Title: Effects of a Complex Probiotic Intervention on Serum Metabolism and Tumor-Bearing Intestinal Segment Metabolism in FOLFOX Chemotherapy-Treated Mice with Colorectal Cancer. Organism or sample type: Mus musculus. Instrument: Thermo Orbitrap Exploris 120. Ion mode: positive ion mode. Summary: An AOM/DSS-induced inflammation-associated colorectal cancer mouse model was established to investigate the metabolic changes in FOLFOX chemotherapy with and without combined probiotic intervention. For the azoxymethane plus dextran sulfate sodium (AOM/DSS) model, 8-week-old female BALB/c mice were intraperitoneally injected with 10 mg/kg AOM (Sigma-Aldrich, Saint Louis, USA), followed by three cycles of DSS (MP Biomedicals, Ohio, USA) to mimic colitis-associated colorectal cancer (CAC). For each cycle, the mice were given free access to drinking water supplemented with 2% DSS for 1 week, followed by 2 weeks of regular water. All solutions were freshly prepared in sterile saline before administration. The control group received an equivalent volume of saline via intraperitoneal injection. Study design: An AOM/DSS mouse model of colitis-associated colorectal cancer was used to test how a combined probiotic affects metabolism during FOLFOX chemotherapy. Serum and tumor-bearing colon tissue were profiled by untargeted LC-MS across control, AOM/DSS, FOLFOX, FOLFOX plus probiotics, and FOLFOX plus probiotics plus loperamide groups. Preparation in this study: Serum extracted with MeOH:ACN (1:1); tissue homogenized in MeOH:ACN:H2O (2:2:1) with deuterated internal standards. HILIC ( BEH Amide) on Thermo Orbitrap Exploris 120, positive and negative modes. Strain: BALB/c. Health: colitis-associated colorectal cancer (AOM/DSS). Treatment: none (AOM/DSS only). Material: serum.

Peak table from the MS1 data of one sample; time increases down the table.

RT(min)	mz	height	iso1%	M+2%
1.23	1031.086	3.6e5	-	-
1.23	712.568	3.6e5	74	72
1.23	872.575	3.5e5	-	-
1.23	549.064	3.4e5	-	-
1.23	873.574	3.4e5	-	-
1.23	420.550	3.3e5	-	-
1.23	452.045	3.2e5	-	-
1.23	977.085	3.1e5	-	-
1.23	869.080	2.9e5	-	-
1.23	183.035	2.8e5	-	-
1.23	827.061	2.8e5	-	-
1.23	871.576	2.5e5	-	-
1.23	552.560	2.4e5	-	-
1.23	654.072	2.2e5	-	-
1.23	868.082	2.0e5	-	-
1.23	365.550	2.0e5	-	-
1.23	610.055	1.9e5	-	-
1.23	313.545	1.9e5	-	-
1.23	364.551	1.9e5	-	-
1.23	558.050	1.7e5	-	-
1.23	78.564	1.7e5	-	-
1.23	554.557	1.7e5	-	-
1.23	562.524	1.7e5	-	-
1.23	394.048	1.7e5	-	-
1.23	716.554	1.6e5	-	-
1.23	470.558	1.5e5	-	-
1.23	1113.086	1.5e5	-	-
1.23	813.081	1.4e5	-	-
1.23	343.041	1.3e5	-	-
1.23	758.222	1.3e5	-	-
1.23	474.551	1.1e5	-	-
1.23	90.061	1.1e5	-	-
1.23	710.569	9.6e4	-	-
1.24	552.060	3.0e6	-	-
1.24	448.050	2.8e6	-	-
1.24	393.050	2.0e6	-	-
1.24	79.230	2.0e6	-	-
1.24	79.008	1.6e6	-	-
1.24	871.078	1.3e6	-	-
1.24	289.041	1.2e6	-	-
